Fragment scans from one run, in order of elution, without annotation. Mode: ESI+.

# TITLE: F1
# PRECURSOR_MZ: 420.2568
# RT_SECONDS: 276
m/z, Rel. Int.
123.0413, 103
125.0974, 195
139.1087, 223
157.0882, 141
159.1039, 116
189.1097, 209
203.1259, 126
209.1189, 108
213.1117, 557
215.1325, 190
227.1262, 504
228.1307, 199
229.1414, 220
231.1198, 184
241.1438, 120
245.1351, 278
259.1518, 162
309.2130, 130
309.2371, 108
330.1073, 127
361.2263, 122
363.2116, 114
383.2212, 105
385.2205, 999
386.2252, 375
401.2517, 558
402.1564, 116
418.2167, 108
$$$$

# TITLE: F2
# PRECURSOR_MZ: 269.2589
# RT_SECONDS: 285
m/z, Rel. Int.
79.0561, 16
107.0865, 15
111.0794, 32
117.0892, 23
127.0749, 12
139.0737, 14
142.0963, 12
147.1157, 12
149.1313, 30
172.1213, 12
173.1266, 15
174.1349, 14
175.1354, 14
177.1060, 13
199.1221, 13
205.0726, 13
209.1220, 11
223.1647, 12
225.2355, 22
226.2106, 18
233.1991, 11
235.2223, 13
251.1280, 18
251.1794, 40
251.2021, 52
251.2465, 15
253.1419, 16
269.2577, 999
$$$$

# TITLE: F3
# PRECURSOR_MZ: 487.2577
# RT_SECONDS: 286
m/z, Rel. Int.
93.0711, 88
125.0958, 117
159.1196, 69
161.0931, 68
179.1078, 143
189.1137, 168
215.1433, 70
225.1121, 67
227.1270, 994
228.1311, 105
229.1590, 97
243.1209, 65
245.1386, 299
245.1806, 83
299.1462, 304
300.1489, 100
300.1925, 66
389.2710, 67
449.2880, 77
451.2310, 76
451.2738, 68
452.2811, 78
467.3012, 78
469.2440, 999
470.2401, 332
471.2499, 103
485.2750, 87
487.2628, 226
$$$$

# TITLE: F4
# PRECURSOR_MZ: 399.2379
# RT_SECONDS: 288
m/z, Rel. Int.
86.0952, 65
99.0424, 145
107.0885, 64
109.0996, 91
125.0955, 120
167.0922, 62
169.0181, 62
174.0036, 58
175.0760, 60
179.1042, 80
189.1102, 99
191.1088, 68
209.1164, 165
211.1315, 138
221.1503, 66
299.1495, 67
358.7478, 69
362.2408, 83
365.2180, 59
365.2753, 70
366.2390, 91
380.2560, 59
383.2349, 75
384.2457, 62
397.1840, 106
397.2090, 93
397.2689, 99
399.2388, 999
$$$$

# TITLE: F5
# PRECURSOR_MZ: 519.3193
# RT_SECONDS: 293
m/z, Rel. Int.
123.0409, 82
129.0884, 75
153.1281, 61
169.1227, 47
213.1077, 52
224.1380, 46
227.1301, 48
239.1317, 47
245.1413, 111
264.1013, 48
293.1698, 58
335.1878, 90
341.1942, 157
355.2118, 71
359.2129, 110
387.2389, 66
405.2518, 46
445.2766, 46
483.2935, 67
485.2871, 79
499.2548, 80
501.3028, 79
502.3246, 62
503.3320, 91
516.2814, 46
516.3100, 51
517.3117, 488
519.3246, 999
$$$$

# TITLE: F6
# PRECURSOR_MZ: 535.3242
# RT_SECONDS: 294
m/z, Rel. Int.
93.0684, 42
95.0480, 46
167.0655, 57
177.0531, 46
183.0992, 45
184.0755, 331
189.1136, 60
219.1038, 43
227.1257, 76
245.1374, 62
249.1492, 55
280.1672, 39
291.1952, 38
307.1517, 44
333.1743, 44
335.1841, 109
393.2247, 157
419.2459, 95
435.2232, 43
477.2857, 55
501.3113, 52
515.2999, 46
517.3087, 66
518.3342, 309
519.3247, 184
533.3072, 617
533.3783, 79
535.3220, 999
$$$$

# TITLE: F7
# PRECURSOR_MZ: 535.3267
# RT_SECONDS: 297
m/z, Rel. Int.
99.0455, 88
104.1050, 77
125.1007, 89
153.0893, 144
165.0839, 61
173.0949, 75
177.0573, 139
184.0730, 341
191.1073, 76
192.1071, 68
193.1203, 78
221.1148, 61
233.1558, 63
309.1642, 67
335.1797, 61
336.1868, 76
343.2074, 75
393.2221, 92
419.2376, 102
480.2515, 75
481.2759, 63
515.2976, 139
517.3126, 124
518.3232, 269
519.3121, 91
519.3393, 82
533.3062, 643
535.3212, 999
$$$$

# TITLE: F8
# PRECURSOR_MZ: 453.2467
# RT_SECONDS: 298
m/z, Rel. Int.
83.0475, 57
107.0847, 35
123.1194, 37
125.0949, 86
147.1166, 36
155.1080, 42
167.1061, 59
177.1280, 59
185.0736, 41
205.1217, 36
211.0935, 47
217.1543, 57
223.1356, 36
225.1100, 57
227.1309, 72
249.1468, 81
255.1568, 38
269.1387, 64
313.1740, 38
333.1930, 42
391.2089, 45
401.2399, 37
419.2843, 62
437.2480, 72
450.2838, 42
451.2672, 549
451.2974, 295
453.2463, 999
$$$$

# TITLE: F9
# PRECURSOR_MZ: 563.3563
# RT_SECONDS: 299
m/z, Rel. Int.
189.1103, 80
193.1179, 50
213.1128, 142
227.1285, 73
245.1356, 107
267.1562, 52
319.1875, 60
341.1958, 56
359.2059, 94
371.1526, 67
371.2361, 60
373.2208, 101
387.2005, 75
387.2379, 50
399.2585, 48
401.2153, 130
402.2237, 53
415.2327, 88
447.2743, 79
511.2992, 87
525.3274, 51
529.3033, 141
543.2753, 53
547.3174, 99
560.3200, 59
561.2700, 55
561.3457, 397
563.3593, 999
$$$$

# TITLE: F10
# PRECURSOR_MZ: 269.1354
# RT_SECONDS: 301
m/z, Rel. Int.
95.0853, 99
98.9832, 57
109.0652, 138
109.0997, 45
111.0437, 43
113.0943, 109
123.1185, 45
153.0902, 53
161.0898, 52
166.1310, 57
171.1296, 60
173.1354, 64
180.0204, 67
205.1794, 45
209.1172, 62
212.0263, 54
217.1649, 65
224.1320, 47
233.1488, 69
235.1672, 84
249.1854, 77
251.1929, 159
253.1498, 107
254.2347, 49
259.1993, 43
267.1567, 160
267.1924, 87
269.1356, 999
$$$$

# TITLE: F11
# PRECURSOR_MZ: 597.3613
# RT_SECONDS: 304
m/z, Rel. Int.
99.0425, 57
154.0972, 55
157.0977, 44
166.0993, 40
167.1103, 40
183.1008, 55
193.1189, 52
193.1566, 49
209.0765, 40
211.0919, 44
221.1512, 49
227.1225, 72
283.1592, 67
298.2725, 44
316.2834, 43
353.2290, 62
409.2533, 63
424.2072, 46
425.2122, 44
436.2388, 39
497.2757, 39
545.3651, 41
565.2989, 48
581.3516, 40
594.3331, 42
594.3829, 40
595.3453, 340
597.3619, 999
$$$$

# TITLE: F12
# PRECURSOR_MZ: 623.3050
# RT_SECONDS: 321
m/z, Rel. Int.
123.0799, 18
125.1000, 14
153.0895, 12
155.1114, 11
209.0794, 41
215.1265, 16
227.1262, 46
229.1459, 12
246.1396, 13
249.1152, 13
337.1023, 17
381.2592, 13
383.2034, 12
421.2220, 20
427.2930, 13
435.1981, 74
437.2121, 117
438.2192, 17
567.3264, 12
585.3232, 12
585.3654, 12
605.4050, 15
620.3888, 25
620.4094, 25
621.2838, 32
621.3229, 59
621.3994, 96
623.3043, 999
$$$$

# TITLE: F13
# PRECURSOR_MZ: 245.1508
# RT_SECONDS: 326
m/z, Rel. Int.
95.0428, 35
95.0861, 103
127.1107, 71
133.0977, 57
135.0766, 28
145.0979, 56
149.1366, 42
151.0146, 49
152.1093, 86
185.0759, 35
191.0390, 53
191.1046, 56
195.0293, 49
214.1153, 32
214.8076, 22
216.0289, 56
226.1806, 55
227.1222, 32
227.1861, 109
228.2088, 34
229.1461, 126
229.1849, 40
233.0692, 101
242.7563, 22
245.1512, 999
$$$$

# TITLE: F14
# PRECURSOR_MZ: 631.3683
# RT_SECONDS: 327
m/z, Rel. Int.
125.0987, 204
141.0897, 198
149.0981, 194
181.1203, 299
189.1215, 191
207.0965, 253
227.1279, 999
228.1333, 200
245.1411, 400
249.1520, 216
283.1555, 319
369.2275, 603
387.2326, 316
425.2495, 193
439.2354, 262
441.2469, 275
443.2629, 285
453.2449, 228
471.2587, 396
593.3530, 262
595.3508, 636
596.3595, 332
613.3555, 714
614.4189, 193
628.3914, 264
629.3256, 206
629.3644, 222
629.4043, 205
$$$$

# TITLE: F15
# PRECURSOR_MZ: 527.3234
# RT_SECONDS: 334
m/z, Rel. Int.
99.0446, 226
111.0816, 179
121.1018, 187
125.0954, 242
155.1075, 234
159.1201, 164
165.1308, 168
171.1059, 167
175.0950, 206
181.1187, 202
193.1603, 180
215.1284, 176
227.1339, 270
245.1426, 165
265.1849, 232
275.1649, 255
291.1976, 210
295.1828, 181
309.1641, 229
339.2219, 220
353.2378, 162
355.2122, 422
385.2217, 203
399.2401, 219
491.3351, 277
509.3096, 319
525.3259, 389
527.3195, 999
$$$$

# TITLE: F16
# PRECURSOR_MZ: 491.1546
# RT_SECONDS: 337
m/z, Rel. Int.
105.0329, 151
149.0598, 203
160.9888, 62
165.0892, 37
179.0005, 46
197.0113, 63
215.0196, 37
249.0428, 35
250.0482, 28
267.0524, 46
285.0663, 41
315.2261, 23
317.1660, 25
334.0962, 999
335.0989, 74
337.0966, 34
345.0691, 36
355.2250, 25
371.0775, 55
385.2193, 25
389.0916, 121
446.2791, 24
457.2732, 29
475.1042, 172
476.1135, 67
480.0639, 25
488.3211, 57
489.3054, 64
$$$$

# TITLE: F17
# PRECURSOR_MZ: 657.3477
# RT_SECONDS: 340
m/z, Rel. Int.
125.0947, 89
137.0984, 71
189.1163, 192
217.1242, 73
219.1393, 78
227.1259, 466
233.1767, 88
245.1388, 97
265.1453, 77
308.2924, 133
337.1037, 999
338.1092, 641
339.1100, 506
340.1110, 325
341.2142, 101
344.3167, 274
397.2224, 102
415.2316, 138
469.2394, 189
470.2449, 128
607.3478, 74
621.3166, 85
639.3274, 101
639.3597, 101
639.4356, 88
655.2964, 86
655.4229, 92
657.3524, 134
$$$$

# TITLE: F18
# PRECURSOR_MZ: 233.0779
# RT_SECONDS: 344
m/z, Rel. Int.
101.0572, 75
101.0941, 78
107.0750, 108
109.0623, 100
123.1044, 80
155.9644, 60
171.1030, 74
173.1373, 34
197.1172, 68
201.0847, 83
206.0495, 83
217.1068, 49
217.1943, 60
233.0790, 999
$$$$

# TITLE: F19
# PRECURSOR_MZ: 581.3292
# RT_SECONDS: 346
m/z, Rel. Int.
107.0828, 19
125.0958, 22
133.0873, 22
147.1178, 17
175.1102, 31
183.0718, 18
185.0991, 18
189.1145, 20
227.1308, 48
267.1523, 41
297.1756, 17
337.1051, 32
337.1988, 35
338.1048, 24
361.2224, 19
367.1952, 18
387.2411, 26
393.2241, 49
409.2177, 32
421.2174, 41
529.3879, 25
543.3181, 26
544.3317, 22
563.3259, 21
564.2861, 23
578.3596, 33
579.3524, 180
581.3298, 999
$$$$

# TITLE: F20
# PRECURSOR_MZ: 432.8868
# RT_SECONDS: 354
m/z, Rel. Int.
98.9831, 413
109.0220, 184
119.0842, 213
123.0765, 270
125.0977, 208
133.0835, 328
134.0689, 186
178.0790, 205
203.1785, 191
207.1388, 196
208.9533, 787
210.9491, 538
227.1219, 208
227.1754, 220
233.0817, 286
234.1150, 241
265.1515, 241
318.9190, 272
320.9241, 793
321.6908, 200
322.9157, 265
368.2591, 187
381.2890, 203
397.2759, 305
430.2480, 246
430.2888, 227
430.8857, 205
431.2437, 999
$$$$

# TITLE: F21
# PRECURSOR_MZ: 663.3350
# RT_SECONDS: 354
m/z, Rel. Int.
161.1309, 65
181.1230, 69
227.1293, 130
229.1432, 64
245.1424, 76
249.1138, 122
311.2018, 65
319.1880, 76
337.1101, 80
351.1205, 88
399.2394, 67
419.2388, 81
421.2433, 76
459.3046, 74
475.2301, 70
501.3082, 67
503.3430, 73
507.3018, 76
579.3058, 73
625.3522, 82
627.3706, 66
629.4390, 76
660.4288, 110
660.4929, 137
661.3190, 74
661.3904, 356
661.4703, 77
663.3336, 999
$$$$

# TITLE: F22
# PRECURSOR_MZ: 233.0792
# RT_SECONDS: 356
m/z, Rel. Int.
99.0449, 70
167.1101, 69
169.0847, 47
175.0760, 58
203.1356, 58
205.0347, 81
215.1207, 53
215.1810, 73
217.1449, 84
233.0784, 999
$$$$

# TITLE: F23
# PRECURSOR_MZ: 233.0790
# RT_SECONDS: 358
m/z, Rel. Int.
98.9580, 169
99.0800, 69
127.0721, 140
135.0787, 100
152.9901, 44
157.0745, 63
163.1180, 99
174.1284, 132
175.0764, 137
176.0681, 106
217.0800, 135
217.1551, 276
217.1960, 183
233.0787, 999
$$$$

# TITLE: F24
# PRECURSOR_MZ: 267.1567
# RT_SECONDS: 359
m/z, Rel. Int.
99.0787, 70
115.0720, 49
117.0735, 76
120.0865, 56
123.1152, 70
141.0751, 58
153.1692, 72
158.0539, 46
159.1161, 58
175.1440, 57
181.1182, 51
188.1831, 69
209.1189, 54
211.1371, 50
215.1734, 51
222.1934, 81
223.1976, 58
241.0640, 67
244.1377, 55
247.2101, 54
249.0951, 46
249.1438, 156
249.1750, 147
249.2097, 47
251.1881, 183
265.1038, 79
265.2176, 60
267.1563, 999
$$$$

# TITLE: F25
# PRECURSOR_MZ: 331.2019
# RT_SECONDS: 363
m/z, Rel. Int.
93.0674, 43
95.0836, 58
104.0711, 48
105.0333, 61
105.0666, 41
119.0832, 40
133.1016, 51
149.0594, 999
149.1333, 35
150.0635, 115
151.1016, 35
165.1257, 68
169.1740, 40
173.1274, 35
211.1417, 70
215.1821, 57
249.2663, 40
251.2530, 35
255.1828, 35
266.1866, 35
279.2260, 52
287.2475, 43
293.2530, 38
295.2611, 52
313.2656, 61
315.1365, 66
316.1448, 43
329.1981, 214
$$$$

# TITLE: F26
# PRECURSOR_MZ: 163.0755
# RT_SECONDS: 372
m/z, Rel. Int.
105.0326, 418
163.0763, 999
$$$$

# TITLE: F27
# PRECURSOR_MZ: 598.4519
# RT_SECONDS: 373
m/z, Rel. Int.
99.0828, 118
118.0906, 125
123.0781, 124
127.0721, 120
157.1244, 164
171.1021, 92
173.1202, 94
177.1232, 104
193.1239, 104
201.1608, 96
205.1237, 145
231.1285, 97
233.1770, 122
264.1689, 92
307.1797, 103
309.2244, 89
333.2102, 112
335.2660, 100
503.3100, 102
517.3731, 124
565.3831, 100
581.4263, 304
582.4254, 136
583.3737, 92
595.3131, 97
595.4002, 142
596.3862, 272
598.4501, 999
$$$$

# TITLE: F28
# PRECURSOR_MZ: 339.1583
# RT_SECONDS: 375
m/z, Rel. Int.
87.0443, 91
95.0868, 69
105.0666, 92
111.0826, 101
123.1188, 89
125.1299, 72
131.1048, 66
142.9370, 120
151.0989, 117
153.0907, 88
153.1607, 62
179.0744, 142
185.1288, 58
193.1590, 91
273.2184, 70
282.2179, 95
287.1970, 91
292.1974, 69
299.1552, 63
308.1404, 75
311.1541, 51
320.2269, 47
321.2424, 84
323.2631, 59
337.1015, 963
337.1644, 58
337.2371, 207
339.1588, 999
$$$$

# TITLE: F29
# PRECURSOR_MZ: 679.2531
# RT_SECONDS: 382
m/z, Rel. Int.
175.1329, 20
184.0719, 48
337.1044, 443
338.1072, 56
339.1528, 24
365.1358, 999
366.1400, 241
367.1391, 41
369.1618, 20
557.4034, 95
558.4076, 25
676.5167, 24
677.2848, 34
677.3517, 487
677.4657, 36
$$$$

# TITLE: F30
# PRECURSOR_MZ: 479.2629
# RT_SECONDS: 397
m/z, Rel. Int.
133.0821, 34
135.1117, 20
227.2035, 51
399.3068, 999
400.3112, 223
401.3107, 42
463.3645, 53
477.2827, 391
$$$$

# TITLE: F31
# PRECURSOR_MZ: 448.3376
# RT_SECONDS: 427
m/z, Rel. Int.
89.0596, 999
99.0871, 160
131.0880, 170
133.0857, 838
177.1202, 300
179.0693, 172
183.2112, 355
221.1419, 189
239.1514, 191
326.7060, 153
340.2114, 205
348.7213, 234
349.2141, 251
351.2052, 293
369.2945, 157
370.2996, 306
373.2372, 219
377.2258, 194
377.2568, 216
393.2032, 190
415.2491, 175
437.2386, 245
439.8221, 641
440.3273, 222
442.3042, 301
442.8210, 172
446.2333, 406
446.3431, 341
$$$$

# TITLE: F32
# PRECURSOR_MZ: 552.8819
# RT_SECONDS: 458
m/z, Rel. Int.
89.0604, 297
97.1047, 138
113.1301, 181
127.1457, 138
133.0852, 999
177.1142, 234
179.1258, 119
211.2444, 224
276.1522, 137
283.1797, 209
299.2876, 126
333.1835, 251
399.2737, 128
421.2351, 138
436.7743, 125
437.7694, 138
457.3112, 155
509.4031, 188
537.4500, 266
541.8961, 148
542.4018, 187
544.3685, 290
544.8674, 303
545.3808, 193
550.4225, 150
550.9026, 118
551.3816, 163
552.8804, 248
$$$$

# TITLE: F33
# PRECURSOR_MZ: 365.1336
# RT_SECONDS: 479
m/z, Rel. Int.
101.0934, 22
111.0771, 47
117.0872, 51
157.1243, 65
162.9100, 38
175.1317, 101
185.8938, 39
203.9500, 28
213.2472, 35
215.1602, 31
218.1563, 38
227.0062, 40
233.1787, 22
241.1592, 50
252.8751, 25
260.8566, 42
298.8603, 44
304.1586, 37
305.1320, 33
317.1110, 38
347.3222, 77
349.2061, 25
349.2588, 91
363.1329, 37
363.1954, 58
363.2805, 30
363.3230, 26
365.1352, 999
$$$$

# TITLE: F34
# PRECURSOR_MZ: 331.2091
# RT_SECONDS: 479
m/z, Rel. Int.
93.0671, 23
97.0981, 30
111.1171, 24
121.1011, 19
123.0456, 25
139.0820, 36
147.1136, 20
149.0594, 461
150.0686, 42
162.9916, 13
165.0907, 25
203.1329, 24
211.0963, 24
215.1975, 22
219.1745, 27
240.2722, 16
255.1200, 23
262.1056, 25
273.1037, 18
276.1980, 18
295.1872, 19
295.2265, 24
313.2922, 106
315.1145, 23
329.1340, 14
329.1873, 50
329.2583, 25
331.2083, 999
$$$$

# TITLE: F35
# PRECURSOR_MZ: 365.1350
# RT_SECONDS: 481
m/z, Rel. Int.
97.0628, 45
99.0768, 41
105.0342, 48
133.0896, 31
152.0929, 37
158.1224, 42
163.1489, 23
175.1326, 44
182.1645, 36
243.0954, 35
279.8850, 23
287.1355, 24
297.8590, 24
303.1862, 30
309.1318, 30
319.1873, 27
345.2019, 30
347.1472, 27
348.2684, 34
349.2599, 116
350.2699, 34
360.4059, 33
363.0331, 30
363.1578, 35
363.2075, 30
363.2795, 46
363.3311, 31
365.1368, 999
$$$$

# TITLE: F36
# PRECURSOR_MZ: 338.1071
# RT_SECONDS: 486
m/z, Rel. Int.
98.9829, 30
101.0616, 53
107.0690, 43
111.0807, 28
121.1053, 50
131.0714, 45
151.1452, 41
184.9001, 63
200.9473, 38
201.0857, 45
233.1564, 39
265.1744, 56
282.1490, 36
303.1998, 46
319.1845, 28
319.2880, 40
321.1724, 68
338.1080, 999
$$$$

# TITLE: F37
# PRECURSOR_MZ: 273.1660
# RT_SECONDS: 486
m/z, Rel. Int.
91.0518, 51
111.0435, 71
125.1255, 37
131.1085, 38
136.1241, 43
142.9328, 41
175.1086, 45
189.1116, 56
205.1768, 46
255.1238, 36
257.1343, 43
257.2572, 26
271.1611, 41
271.2861, 48
273.1672, 999
$$$$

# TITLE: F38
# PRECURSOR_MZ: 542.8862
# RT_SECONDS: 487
m/z, Rel. Int.
81.0332, 134
99.0800, 622
101.0946, 208
115.0738, 221
117.0927, 382
157.1231, 999
175.1356, 200
195.1022, 137
206.1379, 302
215.1679, 139
227.1252, 141
228.1299, 133
233.0760, 148
233.1821, 238
235.1601, 119
245.1361, 354
291.2144, 222
293.1998, 155
333.1610, 144
339.2913, 261
409.1036, 148
411.2750, 144
466.3418, 155
509.3924, 177
534.3770, 204
534.8777, 130
540.4493, 137
542.8831, 206
$$$$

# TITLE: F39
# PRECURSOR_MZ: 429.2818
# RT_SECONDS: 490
m/z, Rel. Int.
95.0467, 47
95.0857, 34
111.0801, 38
144.0748, 30
153.0898, 48
208.1438, 31
217.1586, 36
226.1056, 42
226.9477, 41
267.1740, 35
283.2634, 35
295.2672, 39
311.2978, 36
319.2179, 39
355.3365, 31
367.2039, 35
384.2423, 31
387.2686, 33
395.2065, 38
408.2277, 32
410.4357, 30
413.3762, 62
413.9891, 28
427.2242, 30
427.2628, 43
427.3351, 594
427.4101, 91
429.2847, 999
$$$$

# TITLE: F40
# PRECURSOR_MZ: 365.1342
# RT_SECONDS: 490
m/z, Rel. Int.
81.0683, 17
99.1166, 33
101.0978, 28
109.1038, 24
157.1207, 72
158.9657, 37
161.0697, 28
173.1380, 35
175.1305, 20
178.0790, 16
179.1439, 32
193.1910, 25
194.9228, 15
197.0813, 17
215.1604, 28
218.9816, 27
235.0490, 29
243.0934, 25
265.1434, 30
280.8887, 27
307.1530, 23
307.2979, 20
347.3127, 28
349.2665, 83
363.1727, 24
363.2089, 27
363.2688, 23
365.1357, 999
$$$$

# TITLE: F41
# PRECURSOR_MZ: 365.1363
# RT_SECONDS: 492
m/z, Rel. Int.
101.1225, 44
107.0459, 58
115.0760, 32
147.0052, 42
150.1142, 34
157.1258, 43
158.9635, 43
164.1104, 48
166.0897, 45
168.0343, 30
171.1185, 43
175.1347, 42
179.0957, 53
192.9436, 34
216.0531, 33
221.0773, 59
226.9576, 60
227.9645, 27
236.9281, 28
247.1528, 31
281.1263, 33
298.8662, 33
308.2248, 32
320.8673, 34
323.1408, 33
349.2658, 113
363.1682, 32
365.1375, 999
$$$$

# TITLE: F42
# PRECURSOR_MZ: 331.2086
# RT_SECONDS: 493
m/z, Rel. Int.
79.0220, 22
95.0122, 19
99.0581, 15
105.0359, 43
107.9625, 13
131.0997, 11
135.0847, 13
145.1063, 21
149.0593, 283
150.0643, 22
154.0957, 21
155.1044, 18
161.0223, 15
187.1263, 16
189.0475, 17
239.2346, 19
240.2698, 19
247.8857, 11
248.1064, 15
265.1088, 14
267.1597, 10
296.1935, 10
299.2721, 10
313.2992, 34
315.1895, 15
329.1416, 13
329.1888, 49
331.2108, 999
$$$$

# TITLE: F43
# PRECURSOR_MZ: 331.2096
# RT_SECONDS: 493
m/z, Rel. Int.
91.0527, 19
97.1032, 26
101.0418, 18
105.0352, 38
125.0318, 24
127.0770, 19
149.0580, 221
150.0645, 36
151.0930, 23
158.9623, 20
163.1211, 20
173.1372, 20
201.1092, 19
205.0377, 18
223.0627, 20
235.2423, 22
240.2619, 18
246.1066, 20
248.0285, 19
269.8618, 28
295.2679, 22
297.1341, 20
298.2132, 18
311.2989, 24
313.2933, 27
314.2923, 33
329.1947, 40
331.2110, 999
$$$$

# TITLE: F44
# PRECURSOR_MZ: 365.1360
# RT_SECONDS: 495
m/z, Rel. Int.
90.9744, 35
99.0881, 38
101.0746, 57
117.0915, 82
137.1341, 53
157.1265, 130
161.1288, 33
175.1490, 38
187.1539, 28
189.1638, 37
226.9512, 31
233.1796, 59
236.0871, 47
255.2064, 41
281.0943, 37
291.1990, 36
301.2910, 38
304.2020, 28
305.1332, 29
311.2480, 41
317.3083, 31
320.1861, 45
335.1678, 45
347.1930, 38
347.3509, 32
349.2613, 70
363.1708, 63
365.1393, 999
$$$$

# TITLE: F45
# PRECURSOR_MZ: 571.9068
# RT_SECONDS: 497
m/z, Rel. Int.
81.0300, 153
99.0810, 471
101.0952, 58
115.0749, 219
133.0918, 58
157.1219, 999
157.1486, 66
158.1266, 108
175.1340, 149
206.1388, 226
215.1609, 114
216.1672, 59
233.1705, 165
235.1564, 89
264.1839, 94
273.2039, 93
291.2141, 161
293.2033, 73
337.1045, 61
349.2619, 112
353.2290, 65
389.2460, 65
527.3519, 84
543.3426, 75
560.9255, 104
563.3828, 117
563.8987, 100
571.9091, 256
$$$$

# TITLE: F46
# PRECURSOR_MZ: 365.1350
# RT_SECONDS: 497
m/z, Rel. Int.
82.9431, 36
99.0825, 46
123.1160, 44
157.1013, 61
157.1301, 97
159.1110, 26
168.0383, 53
215.1672, 41
226.9512, 116
233.1693, 26
245.1096, 55
247.9678, 45
249.1757, 23
269.8675, 34
277.1418, 36
296.8559, 35
305.2519, 27
307.1165, 33
315.2947, 51
319.2208, 22
326.0168, 28
349.2633, 140
350.7708, 16
363.0246, 29
363.2202, 49
363.2521, 38
363.2954, 33
365.1362, 999
$$$$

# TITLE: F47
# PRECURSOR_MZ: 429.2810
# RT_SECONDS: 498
m/z, Rel. Int.
107.9668, 33
139.0722, 62
145.0509, 29
154.0952, 35
158.9633, 33
159.1155, 25
175.1462, 23
189.0772, 32
226.9549, 21
233.0788, 22
239.0161, 26
247.2362, 32
263.9082, 27
269.2309, 33
279.1997, 24
295.2054, 26
311.2954, 21
318.0372, 24
353.2347, 34
381.3586, 28
384.3585, 28
385.3532, 26
387.2330, 61
391.2769, 25
400.3667, 28
411.2871, 29
427.3419, 81
429.2823, 999
$$$$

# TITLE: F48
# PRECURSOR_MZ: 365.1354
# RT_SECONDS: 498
m/z, Rel. Int.
85.0997, 54
111.0838, 70
111.1157, 49
117.0912, 141
134.0861, 66
149.0745, 69
150.0950, 88
157.1271, 54
158.9625, 69
161.0121, 91
165.0927, 68
175.1369, 82
183.9914, 54
193.0499, 83
211.0954, 56
225.1072, 57
226.9599, 77
254.9796, 56
265.1438, 63
295.1548, 65
302.1754, 54
305.1741, 80
319.2729, 47
345.3162, 60
349.1529, 57
349.2618, 64
363.2159, 49
365.1384, 999
$$$$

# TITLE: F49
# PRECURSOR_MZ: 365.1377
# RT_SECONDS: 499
m/z, Rel. Int.
99.0455, 94
99.0856, 22
104.0766, 30
130.0805, 29
151.0918, 36
155.9552, 41
158.9702, 45
159.0040, 36
163.0049, 45
164.8990, 30
175.1343, 72
202.0901, 28
247.0954, 34
252.9208, 41
263.1642, 38
265.1410, 44
296.8602, 63
298.8596, 54
305.2897, 34
327.1813, 47
328.2741, 34
347.2776, 25
349.2584, 70
363.1503, 44
363.2103, 27
363.2430, 58
363.3097, 37
365.1364, 999
$$$$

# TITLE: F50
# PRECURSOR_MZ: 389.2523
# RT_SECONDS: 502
m/z, Rel. Int.
153.0947, 18
155.0114, 24
184.8945, 18
216.9383, 9
217.1186, 25
221.0578, 22
223.0627, 23
234.0768, 39
247.0569, 25
252.8842, 18
307.2210, 16
331.1998, 15
332.0417, 22
332.1402, 16
337.1685, 18
338.8436, 25
369.1911, 25
370.3068, 24
373.2049, 15
387.2320, 149
387.2756, 40
389.2511, 999
$$$$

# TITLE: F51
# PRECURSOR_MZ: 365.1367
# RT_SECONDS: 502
m/z, Rel. Int.
90.9754, 71
129.0530, 28
135.0920, 39
151.1014, 63
151.1466, 28
157.1216, 43
158.9583, 27
173.1489, 25
175.1313, 33
199.1720, 30
211.0451, 30
226.9487, 57
230.9858, 26
233.1805, 29
235.0885, 26
238.9003, 39
245.0849, 26
252.8783, 25
289.1919, 41
296.9931, 30
299.0069, 54
299.1076, 28
305.0795, 30
327.1551, 30
349.2544, 174
363.1384, 29
363.2211, 30
365.1354, 999
$$$$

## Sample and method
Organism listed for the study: Homo sapiens
Mass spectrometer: maXis
Preparation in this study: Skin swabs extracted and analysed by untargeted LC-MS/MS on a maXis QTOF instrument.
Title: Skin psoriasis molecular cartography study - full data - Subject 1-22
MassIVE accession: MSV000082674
